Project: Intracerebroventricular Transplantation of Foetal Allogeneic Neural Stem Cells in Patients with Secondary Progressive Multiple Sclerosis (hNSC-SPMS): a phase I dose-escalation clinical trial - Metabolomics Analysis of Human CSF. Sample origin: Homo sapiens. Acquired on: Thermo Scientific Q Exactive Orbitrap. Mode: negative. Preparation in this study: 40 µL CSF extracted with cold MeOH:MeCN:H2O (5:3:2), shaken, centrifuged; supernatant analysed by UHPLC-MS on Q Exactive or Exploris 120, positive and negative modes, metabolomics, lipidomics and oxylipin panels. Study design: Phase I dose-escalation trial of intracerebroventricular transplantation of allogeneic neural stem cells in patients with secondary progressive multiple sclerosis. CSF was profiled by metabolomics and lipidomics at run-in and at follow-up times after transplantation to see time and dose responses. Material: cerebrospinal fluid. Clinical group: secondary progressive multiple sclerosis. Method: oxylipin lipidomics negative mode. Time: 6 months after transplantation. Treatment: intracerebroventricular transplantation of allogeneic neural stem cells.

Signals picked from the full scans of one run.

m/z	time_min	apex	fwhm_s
102.947	1.38	4.8e4	62
114.935	1.38	4.3e4	56
154.995	1.38	2.5e4	31
141.030	1.38	2.2e4	5
150.030	1.38	2.1e4	6
207.125	1.38	2.1e4	4
587.979	1.39	2.3e4	11
307.856	1.40	2.2e4	9
256.130	1.40	2.1e4	11
118.965	1.40	1.9e4	6
136.893	1.40	4.4e4	2
181.897	1.40	3.2e4	19
184.097	1.40	3.1e4	47
249.978	1.40	2.6e4	17
572.113	1.40	2.1e4	3
198.936	1.40	2.1e4	5
169.086	1.40	2.0e4	19
585.982	1.41	2.4e4	11
221.129	1.41	2.0e4	4
257.914	1.41	2.0e4	6
205.098	1.42	2.6e4	44
394.891	1.42	2.1e4	4
142.995	1.42	2.0e4	3
146.938	1.42	1.5e5	65
197.902	1.42	2.8e4	20
196.971	1.42	2.2e4	8
185.093	1.43	3.0e4	63
231.089	1.43	2.1e4	6
152.978	1.44	5.4e4	61
140.082	1.44	3.1e4	63
263.152	1.44	2.0e4	12
136.893	1.44	4.6e4	2
225.124	1.44	3.1e4	64
310.854	1.44	2.4e4	8
264.136	1.44	2.2e4	5
181.061	1.44	2.1e4	10
266.151	1.44	2.1e4	14
176.998	1.44	2.1e4	2
177.040	1.44	2.0e4	4
121.059	1.44	1.9e4	3
131.035	1.45	8.4e4	4
132.066	1.45	2.8e4	41
223.109	1.45	2.6e4	34
189.008	1.46	3.2e4	21
239.140	1.46	2.1e4	8
164.071	1.46	1.9e4	4
139.087	1.46	2.8e4	67
252.136	1.46	2.3e4	27
218.104	1.46	2.2e4	3
257.176	1.46	1.9e4	8
283.948	1.47	2.8e4	6
327.923	1.47	2.2e4	8
155.902	1.47	2.0e4	5
293.882	1.47	2.0e4	4
271.228	1.47	1.9e4	4
155.082	1.48	1.3e5	71
328.995	1.48	3.3e4	5
132.044	1.48	2.4e4	4
584.139	1.48	2.0e4	4
201.113	1.48	1.9e4	6
284.956	1.48	3.1e4	6
479.947	1.48	2.3e4	3
189.030	1.48	2.0e4	4
301.000	1.49	6.1e4	6
301.914	1.49	5.6e4	6
291.885	1.49	4.2e4	9
255.953	1.49	3.7e4	6
469.941	1.49	2.8e4	4
171.946	1.49	2.0e4	8
312.951	1.50	1.4e5	6
167.019	1.50	1.3e5	6
329.954	1.50	1.1e5	7
357.949	1.50	7.1e4	7
355.969	1.50	4.8e4	6
447.918	1.50	2.8e4	5
244.998	1.50	2.4e4	2
303.911	1.50	2.3e4	4
213.025	1.50	2.8e5	6
411.959	1.50	2.2e5	6
311.943	1.50	1.3e5	6
315.949	1.50	7.1e4	6
479.970	1.50	5.4e4	5
403.972	1.50	3.9e4	6
214.025	1.50	2.8e4	4
347.920	1.50	2.8e4	5
302.922	1.50	2.7e4	5
146.024	1.50	2.3e4	4
275.001	1.50	2.1e4	4
172.051	1.50	2.0e4	2
150.988	1.50	2.0e4	4
302.996	1.51	5.4e4	7
136.893	1.51	3.8e4	2
146.081	1.51	3.4e4	67
237.136	1.51	2.0e4	4
451.924	1.52	1.9e4	3
207.114	1.53	3.6e4	69
255.135	1.53	3.5e4	56
142.995	1.53	2.0e4	6
182.093	1.53	8.0e4	68
249.136	1.53	3.2e4	62
